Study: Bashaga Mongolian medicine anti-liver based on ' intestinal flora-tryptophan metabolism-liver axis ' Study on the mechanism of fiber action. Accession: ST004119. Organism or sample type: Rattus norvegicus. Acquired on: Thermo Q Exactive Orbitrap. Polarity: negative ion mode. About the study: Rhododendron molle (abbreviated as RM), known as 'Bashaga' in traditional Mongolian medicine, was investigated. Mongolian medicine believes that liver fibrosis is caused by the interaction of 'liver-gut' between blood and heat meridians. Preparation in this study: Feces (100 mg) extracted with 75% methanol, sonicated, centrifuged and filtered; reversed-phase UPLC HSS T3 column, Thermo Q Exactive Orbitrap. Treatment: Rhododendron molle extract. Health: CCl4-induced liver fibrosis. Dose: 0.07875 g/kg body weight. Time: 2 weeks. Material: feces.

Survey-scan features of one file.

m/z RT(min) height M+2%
309.856 0.16 1.1e5 -
322.886 0.16 5.2e4 -
307.856 0.20 2.5e5 -
324.846 0.20 1.1e5 -
148.918 0.20 7.4e4 -
125.872 0.30 4.7e5 -
303.887 0.30 1.2e5 -
253.889 0.45 2.8e4 -
296.810 0.70 2.9e4 -
125.872 0.74 3.9e5 -
224.871 0.74 2.8e5 -
163.928 0.74 1.4e5 -
368.773 0.74 3.4e4 -
249.892 0.77 9.5e4 -
152.894 0.77 5.8e4 -
232.871 0.77 4.1e4 -
305.927 0.77 2.8e4 -
437.814 0.81 3.0e4 -
125.872 0.92 3.8e5 -
244.897 0.92 6.7e4 -
337.877 0.92 6.1e4 -
226.869 0.95 1.5e5 -
102.947 0.95 1.4e5 -
152.894 0.95 5.9e4 -
144.942 0.95 4.3e4 -
251.890 0.95 4.2e4 -
336.859 0.95 4.0e4 -
116.924 0.95 3.6e4 -
308.864 0.95 3.3e4 -
420.813 0.95 3.0e4 -
229.887 0.95 2.8e4 -
222.874 0.99 3.3e5 -
320.886 0.99 1.4e5 -
225.872 0.99 3.5e4 -
393.795 1.03 3.4e4 -
197.851 1.06 4.8e5 -
195.854 1.06 4.1e5 -
241.899 1.06 3.8e5 -
201.847 1.06 9.9e4 -
214.879 1.10 3.0e5 -
170.832 1.10 2.8e5 -
187.860 1.10 2.0e5 -
168.886 1.10 1.6e5 -
168.835 1.10 1.6e5 -
247.899 1.10 1.3e5 -
172.829 1.10 1.2e5 -
216.876 1.10 8.2e4 -
170.883 1.10 5.5e4 -
180.918 1.10 5.2e4 -
148.949 1.13 5.5e5 39
164.934 1.13 3.8e5 -
230.908 1.13 3.5e5 -
184.903 1.13 2.6e5 -
292.896 1.13 2.3e5 -
136.891 1.13 2.2e5 -
224.908 1.13 1.8e5 -
338.889 1.13 1.6e5 -
323.929 1.13 1.6e5 -
323.899 1.13 1.4e5 -
135.894 1.13 1.2e5 -
231.916 1.13 1.0e5 -
296.877 1.13 9.6e4 -
308.906 1.13 8.6e4 -
406.877 1.13 8.2e4 -
156.908 1.13 7.6e4 -
247.911 1.13 7.5e4 -
436.867 1.13 7.3e4 -
119.906 1.13 7.2e4 -
117.918 1.13 6.7e4 -
321.861 1.13 6.1e4 -
303.912 1.13 5.6e4 -
132.922 1.17 5.3e5 -
298.884 1.17 5.1e5 -
322.917 1.17 4.8e5 -
389.887 1.17 4.6e5 27
533.889 1.17 4.6e5 -
376.910 1.17 4.1e5 -
293.944 1.17 4.1e5 -
234.935 1.17 4.1e5 -
164.963 1.17 3.4e5 -
278.915 1.17 3.3e5 -
321.898 1.17 3.2e5 -
412.864 1.17 3.2e5 -
476.919 1.17 3.0e5 -
458.869 1.17 3.0e5 -
420.890 1.17 2.9e5 -
316.894 1.17 2.6e5 -
344.889 1.17 2.6e5 -
420.920 1.17 2.5e5 -
266.925 1.17 2.4e5 -
278.908 1.17 2.3e5 -
434.866 1.17 2.3e5 -
147.973 1.17 2.2e5 -
405.864 1.17 2.2e5 -
503.867 1.17 2.0e5 -
216.969 1.17 2.0e5 -
299.884 1.17 2.0e5 -
148.968 1.17 1.9e5 -
310.934 1.17 1.9e5 -
165.939 1.17 1.9e5 -
